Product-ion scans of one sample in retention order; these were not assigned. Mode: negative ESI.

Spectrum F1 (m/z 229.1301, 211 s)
45.001 428
56.981 428
59.012 428
63.985 428
68.015 428
70.028 428
71.013 500
79.956 428
80.916 428
82.039 428
92.992 428
137.981 500
143.119 999
187.112 500

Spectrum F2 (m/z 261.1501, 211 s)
57.030 67
59.015 156
61.985 78
71.012 156
73.033 67
75.011 67
75.963 67
84.045 67
85.024 78
87.051 67
96.959 999
98.954 78
143.116 78
196.055 78

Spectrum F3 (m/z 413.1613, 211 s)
59.016 141
61.988 999
80.956 121
92.027 121
92.864 121
96.956 121
122.980 282
154.998 141
196.057 141
197.058 141
256.026 141
261.031 141
262.033 141
395.284 141

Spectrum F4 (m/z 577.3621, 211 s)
59.017 92
94.982 92
122.972 368
123.978 184
124.976 184
152.994 999
153.997 276
171.010 92
196.069 184
224.070 92
267.066 92
489.312 184
490.295 580
558.296 184

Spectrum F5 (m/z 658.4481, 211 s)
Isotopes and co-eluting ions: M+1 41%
61.989 999
78.958 171
92.927 171
112.014 171
122.977 400
130.061 171
152.989 171
206.023 200
389.993 200
489.290 200
490.301 400
577.322 200
596.389 200
598.302 400

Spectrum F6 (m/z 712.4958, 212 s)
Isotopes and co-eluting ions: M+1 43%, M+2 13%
90.982 47
186.133 54
202.043 47
206.017 54
254.033 47
349.045 47
368.180 47
383.903 47
412.291 47
419.197 47
620.406 109
649.244 54
652.298 54
652.431 999

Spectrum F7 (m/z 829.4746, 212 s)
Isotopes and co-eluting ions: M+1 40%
122.975 214
150.043 214
204.951 214
210.008 214
291.191 214
569.341 250
581.341 250
620.438 250
652.449 999
712.286 250
712.413 500
755.394 250
785.403 500
826.808 250

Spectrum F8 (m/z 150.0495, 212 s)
41.017 49
41.999 207
66.010 999
78.011 49
80.026 114
90.012 37
107.039 37
108.021 198
133.013 465

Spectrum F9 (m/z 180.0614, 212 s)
41.015 250
41.997 500
55.029 749
59.016 250
66.011 999
69.010 500
79.016 250
94.007 250
96.019 749
121.019 749
122.026 999
124.012 999
133.017 500
165.026 999

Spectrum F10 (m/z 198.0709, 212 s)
41.999 333
74.025 285
79.954 333
81.954 999
85.004 285
96.959 285
99.922 285
126.006 666
135.052 285
160.843 285
162.835 333
180.028 285
196.061 333

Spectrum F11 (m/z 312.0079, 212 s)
59.012 285
61.992 333
122.974 333
124.004 333
136.017 333
162.025 666
178.016 333
187.982 333
192.035 666
205.999 333
227.998 666
246.000 333
252.137 333
254.033 999

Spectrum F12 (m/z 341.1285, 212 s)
59.016 999
61.988 666
99.046 333
109.028 333
115.050 666
116.032 333
134.054 666
145.050 333
151.047 333
160.044 333
169.060 333
187.076 666
256.026 666
267.077 333

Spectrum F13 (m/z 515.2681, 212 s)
61.988 999
122.980 76
152.998 168
370.928 51

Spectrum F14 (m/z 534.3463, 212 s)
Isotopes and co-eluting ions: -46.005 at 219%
61.989 302
78.964 302
80.918 302
95.022 129
99.019 129
112.990 129
122.969 151
124.042 129
137.984 129
139.020 129
152.996 129
154.996 129
325.106 151
447.283 999

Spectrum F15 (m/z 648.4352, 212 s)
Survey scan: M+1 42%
78.966 62
116.973 62
156.060 62
183.040 62
195.906 72
196.069 999
197.218 62
203.221 62
235.036 62
447.292 72
474.141 72
570.257 72
574.288 144
588.110 72

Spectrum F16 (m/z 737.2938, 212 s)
79.958 428
146.979 428
152.007 428
155.007 500
196.069 999
301.204 428
330.188 428
344.124 428
353.045 428
354.980 428
502.147 500
617.044 999
677.083 500
719.211 500

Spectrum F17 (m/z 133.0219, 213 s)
57.035 285
59.016 999
59.972 285
64.021 285
66.015 333
69.036 285
71.024 285
73.032 285
99.928 285

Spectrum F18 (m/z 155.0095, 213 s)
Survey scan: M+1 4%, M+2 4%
57.975 41
59.016 618
76.968 51
79.956 999
80.964 30
94.979 439
136.989 30
155.007 41

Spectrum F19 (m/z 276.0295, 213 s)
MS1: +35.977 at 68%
42.002 214
61.990 999
63.992 214
72.011 214
79.954 214
80.965 250
106.976 250
122.977 749
124.007 250
134.025 250
140.031 500
200.007 500
203.995 250
227.991 250

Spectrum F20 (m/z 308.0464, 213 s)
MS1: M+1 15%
42.004 214
57.976 214
61.989 749
80.924 214
105.971 214
106.980 214
124.012 214
125.993 214
133.018 214
150.040 999
204.021 749
205.985 250
230.003 250
248.017 999

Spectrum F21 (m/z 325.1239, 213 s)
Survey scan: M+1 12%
61.989 98
79.958 74
80.969 49
106.980 123
124.007 999
135.034 98
146.086 49
178.027 49
195.043 722
205.030 49
223.038 899
251.032 98
267.075 74
307.101 74

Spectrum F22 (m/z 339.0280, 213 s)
59.018 205
61.994 102
79.959 307
106.985 102
122.977 643
124.011 102
136.002 205
138.016 102
162.020 307
178.021 205
192.035 205
195.045 307
254.042 409
325.106 999

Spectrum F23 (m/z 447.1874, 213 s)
61.989 34
79.954 52
94.982 52
111.000 69
155.003 999
233.003 34
269.123 34

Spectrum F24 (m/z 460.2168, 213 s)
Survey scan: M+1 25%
61.990 666
71.011 333
87.012 999
96.959 333
100.041 999
110.018 333
122.981 333
124.047 333
126.061 333
155.000 666
225.085 666
244.078 666
257.115 666
389.161 666

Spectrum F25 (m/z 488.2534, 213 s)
61.990 61
122.974 355
196.067 999
228.042 30
373.965 30
460.190 30

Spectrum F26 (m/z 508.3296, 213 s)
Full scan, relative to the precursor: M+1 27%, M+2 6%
78.959 156
152.994 68
421.274 999

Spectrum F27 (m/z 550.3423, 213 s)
78.964 100
80.919 85
94.984 85
111.003 199
113.015 85
122.975 299
135.029 85
153.001 999
155.002 669
216.046 100
257.034 100
421.277 819
463.288 876
508.319 100

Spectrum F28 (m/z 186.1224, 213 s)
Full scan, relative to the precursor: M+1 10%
42.002 999
57.040 333
58.028 285
59.019 285
61.987 285
70.030 285
95.052 285
97.070 333
102.060 285
108.028 285
111.013 285
123.078 285
125.097 333
133.018 333

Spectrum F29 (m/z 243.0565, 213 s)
57.976 285
59.016 333
60.015 285
60.976 285
61.988 999
68.994 285
71.013 333
73.983 333
74.991 666
96.048 666
96.959 666
101.074 333
115.089 666
116.956 333

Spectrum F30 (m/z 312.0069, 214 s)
61.986 400
79.959 400
80.967 599
106.983 200
122.977 400
124.007 200
135.999 400
138.022 200
162.031 599
178.020 999
187.976 200
192.036 400
205.993 200
254.033 999

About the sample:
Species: Haliotis discus hannai
MS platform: ABI Sciex 5600 TripleTOF
Study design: Juvenile Pacific abalone were acclimated at 10 °C or 30 °C for 62 days, then exposed to acute 31 °C heat stress. Hepatopancreas metabolomes were compared before and after heat exposure to study metabolic adaptation to heat.
Material: hepatopancreas
Acclimation: 30 °C for 62 days
Method: negative ion mode, HILIC
Treatment: 31 °C acute heat for 3 hours
Sample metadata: heat exposure: group H exposure to 31°C for 3hours
Project: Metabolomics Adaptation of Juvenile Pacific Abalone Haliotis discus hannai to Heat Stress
